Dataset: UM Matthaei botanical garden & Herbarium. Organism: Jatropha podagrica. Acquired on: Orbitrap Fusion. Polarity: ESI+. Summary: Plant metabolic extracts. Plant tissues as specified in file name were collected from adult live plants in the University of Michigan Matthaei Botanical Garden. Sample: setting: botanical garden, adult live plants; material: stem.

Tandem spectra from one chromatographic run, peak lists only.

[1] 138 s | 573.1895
166.117	6
203.053	35
298.089	100
337.050	16
496.449	7
517.855	6

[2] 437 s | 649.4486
177.088	100
183.005	4
193.119	47
207.098	55
223.129	90
228.933	5
253.140	67
269.172	5
274.917	4
299.182	8
371.435	5
460.046	5
501.102	5
511.356	5

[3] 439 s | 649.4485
131.106	5
177.088	90
193.119	33
207.098	50
223.130	100
253.140	56
269.170	7
299.181	8
369.223	5
428.882	3
618.354	3

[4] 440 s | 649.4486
131.106	4
177.088	100
193.119	34
207.099	57
223.130	89
253.140	56
269.171	7
283.150	3
299.181	8
369.224	5

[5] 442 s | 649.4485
59.050	3
131.106	6
177.088	100
193.119	40
207.098	53
223.130	88
253.140	59
269.172	5
283.151	4
299.182	10
369.222	4

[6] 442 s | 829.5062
148.010	2
276.075	2
333.203	9
392.734	2
502.957	3
519.293	29
551.282	14
829.505	100

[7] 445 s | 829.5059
178.140	2
241.279	2
327.233	2
333.204	7
519.291	24
551.283	13
829.504	100

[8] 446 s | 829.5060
166.791	2
333.204	7
442.509	2
519.293	23
551.279	20
752.634	2
829.505	100

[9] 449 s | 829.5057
78.035	2
109.965	2
207.996	2
253.136	2
333.202	4
361.856	2
462.341	2
479.901	2
519.291	19
551.281	22
779.066	2
829.505	100

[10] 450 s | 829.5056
169.103	2
198.132	2
333.203	6
519.292	19
540.240	2
551.282	20
829.505	100

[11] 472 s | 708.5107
439.204	11
495.265	94
551.328	100
607.390	74
663.452	39

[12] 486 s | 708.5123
57.071	4
89.060	5
133.086	4
439.203	13
495.265	91
551.327	100
607.390	85
663.452	50

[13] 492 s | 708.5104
439.202	15
495.265	94
551.327	100
607.390	89
663.452	46

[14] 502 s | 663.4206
315.192	40
371.219	31
383.139	4
439.203	16
495.265	78
551.327	53
607.390	26
663.422	100

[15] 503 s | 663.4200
315.192	34
371.219	29
383.139	3
439.203	21
495.265	100
551.327	68
607.390	38
663.422	99

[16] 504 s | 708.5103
439.204	11
495.265	100
551.327	99
551.414	4
607.390	85
663.452	48

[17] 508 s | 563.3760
131.107	5
177.055	4
177.088	100
193.120	12
207.099	98
223.130	51
253.140	74
283.151	23
299.183	5
329.191	14
369.223	5
